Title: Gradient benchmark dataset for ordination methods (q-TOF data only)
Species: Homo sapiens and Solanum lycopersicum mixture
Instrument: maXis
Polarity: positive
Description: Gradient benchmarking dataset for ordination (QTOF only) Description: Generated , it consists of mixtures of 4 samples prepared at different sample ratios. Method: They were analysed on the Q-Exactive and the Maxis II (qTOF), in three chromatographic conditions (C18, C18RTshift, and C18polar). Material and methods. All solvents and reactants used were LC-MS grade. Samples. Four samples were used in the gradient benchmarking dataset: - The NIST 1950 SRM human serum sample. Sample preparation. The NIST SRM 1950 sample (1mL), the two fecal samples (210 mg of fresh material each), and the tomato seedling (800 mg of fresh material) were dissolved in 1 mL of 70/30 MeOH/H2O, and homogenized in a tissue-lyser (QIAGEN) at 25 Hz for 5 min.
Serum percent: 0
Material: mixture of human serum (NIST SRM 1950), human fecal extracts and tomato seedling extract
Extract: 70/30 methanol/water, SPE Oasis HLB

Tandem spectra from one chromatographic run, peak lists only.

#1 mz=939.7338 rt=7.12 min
    339.220:16
    340.222:3
    357.231:54
    358.234:9
    375.241:13
    376.245:3
    639.487:100
    640.490:37
    641.492:8

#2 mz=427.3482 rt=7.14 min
    137.095:9
    149.095:2
    151.074:3
    165.090:100
    166.093:10
    190.097:2
    191.109:2
    205.121:19
    206.127:2
    321.206:2
    339.220:9
    357.229:4

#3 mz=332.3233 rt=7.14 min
    91.052:53
    92.053:6
    119.085:12
    203.111:2
    240.268:100
    241.270:21
    242.256:2
    273.104:3
    321.201:4
    330.332:3
    332.328:50

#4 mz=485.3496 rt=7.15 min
    145.103:13
    161.134:21
    163.108:14
    173.130:11
    186.069:12
    187.037:16
    187.153:12
    189.152:12
    209.135:9
    259.101:10
    321.277:100
    327.229:9
    411.327:9
    483.350:14

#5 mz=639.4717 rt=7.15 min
    321.210:12
    322.214:3
    339.220:92
    340.222:13
    357.232:100
    358.235:17
    375.242:25
    376.246:3

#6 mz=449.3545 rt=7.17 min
    109.101:2
    112.998:2
    123.078:3
    151.075:100
    152.079:13
    165.092:5
    169.019:2
    177.089:5
    191.106:44
    192.106:4
    205.121:16
    339.286:3
    412.336:2

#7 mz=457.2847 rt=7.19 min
    135.114:7
    137.057:4
    137.096:8
    149.098:10
    165.090:100
    166.095:9
    173.129:5
    175.144:4
    205.122:4
    207.108:5
    321.281:12
    339.220:6
    357.235:5
    375.236:3

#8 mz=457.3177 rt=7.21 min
    79.052:6
    135.117:6
    137.058:6
    147.114:9
    159.114:9
    165.090:100
    189.163:5
    198.140:5
    209.080:5
    271.206:7
    321.275:17
    339.220:8
    423.354:5
    455.313:9

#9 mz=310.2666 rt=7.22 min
    80.042:5
    98.062:5
    99.065:5
    105.067:5
    110.057:27
    167.034:4
    189.159:4
    219.872:5
    236.198:8
    250.211:5
    264.271:33
    265.281:7
    292.263:100
    293.267:21

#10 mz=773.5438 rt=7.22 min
    338.317:12
    339.219:42
    340.230:14
    357.230:100
    358.230:32
    373.232:8
    375.241:34
    457.328:18
    458.338:7
    473.281:12
    475.281:7
    623.017:9
    771.470:7
    771.513:7

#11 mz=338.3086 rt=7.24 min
    254.280:5
    268.299:100
    269.302:20
    270.306:2
    309.126:2
    310.321:4

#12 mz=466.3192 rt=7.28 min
    149.094:2
    155.009:9
    165.090:13
    166.092:2
    294.314:100
    295.318:25
    312.326:25
    313.326:6
    392.291:4
    448.324:2
    463.305:5

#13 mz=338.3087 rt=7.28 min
    254.286:3
    268.299:100
    269.302:20
    310.320:3

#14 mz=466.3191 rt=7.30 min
    98.983:3
    155.008:5
    165.090:10
    294.314:100
    295.318:25
    312.326:22
    313.327:4
    392.293:6
    448.318:5

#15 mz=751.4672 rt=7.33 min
    103.040:56
    123.040:77
    165.090:70
    221.145:57
    251.042:58
    274.992:54
    321.190:56
    321.240:75
    322.229:85
    363.285:100
    441.298:65
    505.293:80
    608.429:58
    694.465:70

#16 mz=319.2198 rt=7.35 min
    91.054:9
    93.072:4
    109.097:11
    117.072:5
    119.085:6
    137.093:26
    138.097:8
    151.110:5
    165.090:100
    166.089:5

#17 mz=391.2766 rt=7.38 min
    109.062:5
    137.059:100
    137.092:3
    138.061:12
    149.063:3
    149.093:4
    151.074:3
    163.074:19
    165.089:27
    166.094:4
    177.089:73
    178.095:7
    191.104:26
    205.118:4

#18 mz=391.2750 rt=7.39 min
    109.065:5
    137.058:100
    137.095:3
    138.063:8
    149.096:5
    151.075:4
    161.094:3
    163.074:10
    164.081:3
    165.090:20
    177.090:63
    178.093:6
    191.106:30
    192.109:5

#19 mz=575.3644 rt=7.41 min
    145.097:7
    159.116:10
    163.106:7
    165.092:10
    169.098:7
    517.371:100
    518.374:31

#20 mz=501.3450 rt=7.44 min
    135.114:2
    218.998:2
    227.198:2
    251.086:3
    267.124:2
    329.135:2
    342.044:1
    351.255:2
    433.272:2
    443.334:2
    498.369:2
    499.285:2
    499.337:16
    501.352:100

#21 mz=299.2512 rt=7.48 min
    81.068:37
    91.052:33
    95.085:99
    105.068:30
    107.082:67
    109.100:100
    119.084:51
    121.100:30
    123.115:77
    133.100:53
    141.127:76
    147.116:31
    183.174:24
    245.226:28

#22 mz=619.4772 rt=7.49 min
    321.239:100
    322.243:20
    323.246:2
    540.007:4

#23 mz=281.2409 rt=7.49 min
    79.053:29
    81.068:46
    91.051:49
    93.068:23
    95.084:78
    97.099:19
    105.069:81
    107.084:71
    109.100:100
    119.083:29
    121.101:27
    123.115:34
    133.098:31
    147.114:27

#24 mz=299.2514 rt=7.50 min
    81.069:42
    91.053:21
    93.069:19
    95.083:100
    105.068:40
    107.084:53
    109.100:73
    119.083:27
    121.100:21
    123.115:58
    133.099:30
    141.126:44
    147.117:20
    245.227:19

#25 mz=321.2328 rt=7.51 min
    77.041:64
    95.079:54
    109.100:67
    111.021:69
    123.006:67
    151.037:62
    159.030:78
    163.024:64
    165.091:57
    207.095:64
    217.111:100
    231.091:72
    256.105:59
    280.261:56

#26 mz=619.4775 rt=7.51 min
    321.240:100
    322.243:20
    323.246:2
    540.006:3

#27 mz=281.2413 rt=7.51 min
    79.052:18
    81.069:48
    91.054:65
    93.067:20
    95.084:100
    105.068:80
    107.084:73
    109.100:88
    119.084:40
    121.099:29
    123.115:37
    133.100:42
    135.115:17
    147.116:29

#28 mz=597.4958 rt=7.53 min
    97.100:4
    109.100:5
    111.115:5
    123.115:8
    141.126:31
    235.241:6
    245.226:17
    253.252:25
    254.256:4
    263.237:19
    281.247:28
    282.250:6
    299.258:100
    300.261:19

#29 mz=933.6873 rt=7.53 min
    337.205:7
    355.215:29
    356.219:5
    373.225:10
    374.229:2
    635.455:100
    636.458:36
    637.460:8

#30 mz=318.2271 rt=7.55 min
    109.100:45
    141.125:61
    155.035:51
    161.050:29
    165.091:100
    187.066:30
    205.075:43
    207.086:29
    213.073:31
    215.099:36
    217.109:74
    219.128:43
    235.246:35
    237.142:32

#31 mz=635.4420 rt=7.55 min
    321.241:5
    337.205:24
    338.209:5
    355.215:100
    356.217:15
    357.217:2
    373.227:36
    374.227:9
    378.230:4

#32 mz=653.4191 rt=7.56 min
    203.022:7
    215.058:28
    271.086:19
    284.093:7
    289.096:15
    299.114:9
    353.177:16
    371.188:100
    372.190:19
    373.189:52
    374.193:7
    375.186:17
    391.195:7
    651.418:8

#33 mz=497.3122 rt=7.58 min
    98.982:30
    123.036:4
    137.052:3
    155.009:100
    156.011:6
    166.093:3
    173.021:5
    229.046:8
    230.052:3
    352.232:3
    355.213:12
    447.238:3
    457.350:3
    495.343:5

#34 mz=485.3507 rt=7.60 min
    165.091:13
    166.092:3
    186.066:6
    187.070:4
    310.305:2
    321.276:100
    322.281:19
    323.284:2
    337.249:2
    483.298:3
    483.346:7

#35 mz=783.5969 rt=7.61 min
    184.072:4
    321.241:4
    321.275:3
    484.352:30
    485.359:100
    486.363:29
    487.367:4

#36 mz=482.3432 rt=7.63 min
    107.083:6
    119.085:4
    133.096:4
    146.101:5
    165.090:74
    166.097:6
    177.094:7
    217.118:5
    321.275:100
    322.276:14
    337.202:4
    355.212:5
    423.249:4
    480.349:4

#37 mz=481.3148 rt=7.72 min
    121.097:4
    149.094:3
    149.136:4
    165.089:100
    166.091:6
    177.089:4
    187.067:3
    191.110:4
    205.121:9
    206.123:8
    317.243:16
    318.257:5
    321.276:34
    478.315:4

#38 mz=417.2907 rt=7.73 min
    95.079:6
    109.060:4
    121.098:4
    135.106:4
    137.058:100
    138.060:13
    149.095:5
    151.075:5
    164.078:4
    165.090:90
    166.092:9
    177.089:6
    191.105:12
    205.124:5

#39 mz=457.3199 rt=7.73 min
    93.069:9
    100.082:7
    107.084:12
    121.102:8
    135.117:8
    148.073:7
    149.096:9
    159.115:7
    165.091:100
    183.059:7
    203.112:8
    205.123:21
    455.310:12
    457.326:24

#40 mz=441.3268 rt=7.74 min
    149.099:9
    161.131:5
    165.089:100
    166.095:6
    169.027:3
    179.105:6
    183.036:4
    203.177:11
    204.177:4
    205.121:12
    275.201:4
    317.198:10
    403.262:4
    439.276:10

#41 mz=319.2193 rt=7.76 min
    109.100:13
    110.099:4
    137.076:3
    137.096:13
    151.110:6
    165.091:100
    166.097:11
    177.107:3
    229.046:4

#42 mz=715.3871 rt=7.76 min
    184.071:9
    243.085:14
    247.131:9
    281.176:10
    299.118:13
    457.325:8
    465.214:36
    466.210:8
    485.368:10
    491.263:100
    492.224:9
    492.268:35
    555.388:7
    712.431:10

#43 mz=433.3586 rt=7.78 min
    108.052:3
    123.080:6
    137.059:6
    151.075:100
    152.077:13
    176.080:2
    177.090:10
    178.095:2
    191.104:14
    205.123:12
    206.124:4
    317.198:4

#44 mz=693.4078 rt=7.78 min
    105.069:10
    107.080:11
    145.101:9
    147.116:17
    149.128:9
    171.117:13
    207.139:28
    234.195:8
    281.175:47
    307.228:100
    308.226:20
    513.360:54
    514.364:26
    691.404:26

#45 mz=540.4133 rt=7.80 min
    102.090:5
    103.097:3
    123.115:12
    137.063:3
    225.040:4
    256.269:4
    283.263:35
    284.264:10
    311.292:3
    340.321:100
    341.324:23
    342.323:5
    366.331:9
    367.338:3

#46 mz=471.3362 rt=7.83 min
    93.055:3
    123.042:3
    147.116:4
    149.017:3
    191.144:4
    199.151:3
    209.079:3
    228.967:3
    297.216:4
    299.182:3
    321.274:18
    322.289:3
    371.111:3
    471.342:100

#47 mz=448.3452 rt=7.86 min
    149.095:2
    151.074:11
    152.082:11
    164.083:26
    165.089:6
    173.096:3
    189.091:11
    190.096:2
    191.106:100
    192.110:12
    203.106:7
    430.343:5

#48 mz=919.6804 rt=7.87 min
    321.275:2
    469.328:2
    470.336:19
    471.344:100
    472.347:28
    473.350:4

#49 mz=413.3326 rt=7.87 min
    151.074:100
    152.081:5
    163.111:6
    173.097:4
    176.079:7
    177.091:47
    189.089:10
    190.097:5
    191.107:63
    192.108:6
    202.096:5
    203.106:15
    205.121:22
    217.121:13

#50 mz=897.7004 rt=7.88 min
    151.074:18
    177.090:4
    191.106:9
    203.105:3
    205.123:5
    217.122:4
    221.117:10
    231.134:4
    413.343:16
    414.346:3
    431.261:2
    431.352:100
    432.354:29
    433.356:4

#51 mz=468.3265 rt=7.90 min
    95.084:15
    145.099:15
    149.099:14
    151.075:100
    152.077:16
    165.091:14
    177.165:15
    191.108:27
    191.177:16
    205.121:27
    213.089:34
    243.054:15
    293.277:15
    321.268:40

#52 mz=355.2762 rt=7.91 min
    91.055:91
    95.085:100
    96.089:48
    109.099:76
    119.086:56
    123.114:46
    135.119:63
    159.094:41
    160.103:55
    161.132:48
    245.232:48
    246.226:56
    263.235:55
    353.347:82

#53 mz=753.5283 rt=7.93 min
    165.094:4
    311.143:5
    377.268:5
    590.420:4
    592.435:100
    593.436:46
    594.445:5
    608.433:11
    610.449:22
    611.460:6
    626.441:7
    657.492:4
    717.520:13
    733.514:6

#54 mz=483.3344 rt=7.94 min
    95.089:10
    180.075:13
    255.024:8
    255.122:10
    319.261:100
    320.258:29
    321.270:10
    480.312:10
    481.330:15
    481.363:32

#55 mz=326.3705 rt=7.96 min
    117.991:5
    122.106:7
    125.075:6
    161.026:7
    179.986:6
    184.206:15
    186.222:100
    187.222:30

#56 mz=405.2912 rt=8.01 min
    123.079:5
    150.067:2
    151.042:2
    151.074:100
    152.078:12
    177.092:4
    188.116:2
    189.093:3
    191.107:13
    192.108:4
    205.121:5
    387.283:2

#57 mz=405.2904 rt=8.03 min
    123.078:4
    150.067:3
    151.074:100
    152.077:10
    177.091:4
    191.106:18
    192.111:3
    205.121:5

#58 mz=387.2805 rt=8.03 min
    135.079:6
    147.117:7
    151.075:48
    152.077:8
    163.110:7
    165.091:7
    173.094:10
    175.112:19
    176.086:7
    177.088:24
    189.127:12
    191.105:100
    192.108:16
    205.126:15

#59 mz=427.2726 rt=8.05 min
    95.082:10
    133.101:6
    135.079:7
    137.099:8
    149.096:100
    151.077:19
    165.092:32
    166.089:12
    191.104:7
    201.164:7
    269.229:6
    293.176:9
    311.193:10
    329.196:16

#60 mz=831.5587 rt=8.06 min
    277.214:7
    426.273:73
    427.281:100
    428.284:28
    429.281:2
    445.291:2
    461.228:3
    462.213:2
    574.332:2
    575.333:2
    828.569:5
    829.560:15
    831.566:5

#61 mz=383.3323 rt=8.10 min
    95.083:11
    160.098:43
    165.092:10
    173.105:100
    174.086:11
    201.023:10
    211.152:10
    227.002:10
    297.217:10
    303.193:13
    324.325:10
    364.320:10
    365.326:10
    373.960:19

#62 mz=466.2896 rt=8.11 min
    109.101:5
    123.114:4
    126.020:6
    149.093:15
    149.130:5
    151.073:9
    163.143:5
    165.090:100
    166.093:30
    203.978:4
    208.065:6
    222.081:5
    341.286:8
    466.290:9

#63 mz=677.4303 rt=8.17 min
    95.085:26
    109.105:29
    119.086:41
    133.063:28
    157.057:26
    184.066:65
    264.271:38
    265.164:32
    266.284:33
    337.207:47
    394.301:38
    508.509:74
    619.441:100
    675.411:30

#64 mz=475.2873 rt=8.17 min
    97.045:4
    105.069:4
    119.078:4
    121.101:7
    133.101:5
    151.106:4
    165.086:6
    251.047:100
    252.047:16
    268.061:4
    307.108:92
    308.113:16
    363.171:46
    364.166:9

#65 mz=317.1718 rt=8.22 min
    110.972:51
    123.010:75
    123.042:86
    135.081:47
    163.085:45
    165.000:46
    171.031:49
    179.023:54
    195.070:51
    199.112:49
    223.060:47
    227.094:100
    245.114:56
    297.134:68

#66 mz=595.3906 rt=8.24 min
    301.200:2
    317.179:100
    318.179:15
    319.180:3
    335.188:63
    336.192:12
    358.205:3

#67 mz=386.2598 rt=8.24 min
    123.040:4
    135.043:100
    136.047:13
    137.056:3
    145.064:5
    157.065:3
    159.078:4
    161.059:4
    163.070:3
    173.101:4
    264.233:3
    313.182:11
    383.340:9
    384.350:8

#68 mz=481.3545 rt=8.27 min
    121.102:29
    135.076:38
    165.093:56
    191.174:27
    205.119:27
    225.091:100
    279.230:28
    303.190:32
    319.261:44
    321.278:70
    367.290:27
    397.302:95
    451.361:29
    479.318:81

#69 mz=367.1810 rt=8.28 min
    116.972:35
    130.999:26
    148.964:28
    157.015:17
    158.998:14
    170.992:14
    173.007:20
    174.990:100
    176.985:32
    187.004:14
    189.005:60
    191.001:18
    299.128:15
    319.161:25

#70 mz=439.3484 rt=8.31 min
    107.085:16
    109.100:29
    119.084:20
    121.099:17
    133.100:15
    135.114:15
    147.117:15
    149.132:14
    163.147:16
    175.145:14
    189.163:66
    191.180:29
    201.163:32
    203.178:100

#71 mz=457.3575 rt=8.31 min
    95.084:8
    121.101:15
    133.100:13
    135.117:11
    147.116:10
    163.148:9
    165.091:7
    189.163:28
    191.178:67
    203.178:100
    204.182:17
    205.193:11
    217.195:10
    249.181:11

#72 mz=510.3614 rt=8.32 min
    107.085:27
    109.101:24
    135.118:22
    142.026:45
    147.115:73
    149.129:31
    161.133:64
    175.149:30
    189.164:31
    215.180:28
    273.258:29
    283.261:25
    369.351:100
    370.353:39

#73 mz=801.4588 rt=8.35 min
    133.097:8
    184.077:18
    271.036:8
    333.189:17
    334.201:12
    469.274:10
    491.188:11
    491.255:100
    492.264:25
    493.260:10
    495.363:10
    523.258:9
    551.285:24
    552.287:19

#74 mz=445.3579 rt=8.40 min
    137.095:8
    149.093:6
    165.057:3
    165.090:100
    166.093:10
    167.095:2
    177.090:7
    189.090:5
    203.107:18
    204.108:3
    205.122:2
    217.123:3
    231.141:3
    443.330:4

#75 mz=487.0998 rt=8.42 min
    165.090:2
    203.108:2
    227.054:2
    321.274:4
    485.061:2
    485.111:28
    485.360:100

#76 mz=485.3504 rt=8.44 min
    95.087:28
    151.059:26
    165.092:100
    166.094:42
    169.052:27
    189.098:29
    234.164:32
    251.034:31
    301.052:30
    321.271:51
    322.285:38
    444.363:32
    467.337:28
    482.357:60

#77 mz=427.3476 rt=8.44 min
    149.094:12
    151.073:11
    163.109:6
    165.090:97
    166.093:14
    177.087:6
    189.090:40
    190.098:6
    191.108:11
    203.106:100
    204.110:11
    205.116:6
    217.120:19
    231.137:21

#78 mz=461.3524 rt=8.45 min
    135.080:9
    149.098:10
    164.081:16
    165.090:100
    166.094:16
    178.101:10
    191.105:12
    203.106:93
    217.123:9
    223.062:12
    225.042:35
    229.121:17
    299.061:26
    444.361:18

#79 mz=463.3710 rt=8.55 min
    149.096:18
    151.069:4
    164.081:6
    165.090:70
    166.094:23
    177.088:4
    178.097:16
    203.106:20
    205.121:100
    206.124:21
    225.045:5
    299.062:10
    444.356:10
    445.366:4

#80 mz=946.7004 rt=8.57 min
    95.084:3
    189.119:2
    227.105:4
    321.272:10
    322.280:2
    482.390:2
    483.289:2
    483.341:10
    484.351:45
    485.357:100
    486.361:27
    487.389:3

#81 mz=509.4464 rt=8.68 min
    93.069:26
    121.098:22
    135.113:84
    139.112:30
    142.026:42
    149.132:46
    153.128:22
    163.148:31
    181.162:19
    219.212:74
    237.220:100
    238.222:27
    256.264:26
    283.256:22

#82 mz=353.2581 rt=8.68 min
    130.999:44
    142.997:32
    153.019:19
    154.999:19
    157.013:39
    170.995:25
    174.990:68
    176.985:37
    181.051:24
    185.010:71
    187.006:21
    189.004:100
    190.999:44
    203.023:39

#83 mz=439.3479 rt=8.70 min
    109.100:12
    119.085:13
    121.100:12
    133.100:11
    147.116:13
    149.132:12
    161.132:14
    189.162:47
    191.179:44
    201.163:16
    203.178:100
    204.182:14
    205.194:11
    277.214:23

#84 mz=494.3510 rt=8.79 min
    95.085:4
    144.084:4
    145.097:4
    155.012:11
    173.021:5
    178.029:4
    210.112:4
    322.344:100
    323.296:4
    323.348:22
    324.348:4
    340.356:17
    420.322:12
    476.341:6

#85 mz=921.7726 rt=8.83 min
    109.099:12
    123.116:11
    147.114:22
    163.148:9
    189.163:14
    203.177:25
    207.175:26
    217.196:24
    271.241:9
    407.364:24
    425.376:100
    426.380:25
    443.388:38
    444.390:10

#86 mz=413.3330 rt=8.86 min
    135.081:7
    151.075:100
    152.080:12
    165.087:26
    175.115:7
    177.092:26
    189.089:19
    191.105:47
    192.110:12
    205.121:36
    217.120:16
    219.137:7
    313.204:12
    331.216:25

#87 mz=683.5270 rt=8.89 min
    107.085:5
    149.133:5
    195.107:5
    313.275:8
    333.199:6
    349.279:5
    353.264:100
    354.269:14
    508.506:36
    509.512:17
    510.517:5
    519.413:4
    573.479:9
    681.367:9

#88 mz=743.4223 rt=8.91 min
    247.134:2
    261.223:2
    281.172:2
    327.160:2
    335.254:2
    413.185:1
    465.208:14
    466.207:2
    519.295:16
    520.302:10
    521.293:3
    573.476:2
    741.413:2
    743.433:100

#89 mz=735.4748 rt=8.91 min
    105.068:31
    162.019:36
    175.107:34
    184.071:100
    235.107:39
    259.135:32
    308.089:30
    351.141:36
    422.167:35
    498.673:31
    541.387:44
    620.481:32
    732.524:34
    733.447:35

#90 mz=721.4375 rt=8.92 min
    133.096:7
    145.101:8
    147.116:16
    171.119:17
    189.125:12
    207.139:38
    208.138:8
    261.221:20
    262.227:8
    281.174:65
    335.257:100
    336.260:22
    541.386:50
    542.395:22

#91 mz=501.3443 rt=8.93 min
    91.056:25
    101.061:24
    122.058:22
    124.109:37
    134.003:22
    136.053:21
    147.111:26
    177.172:22
    225.043:25
    255.123:23
    413.090:24
    498.351:33
    499.379:100
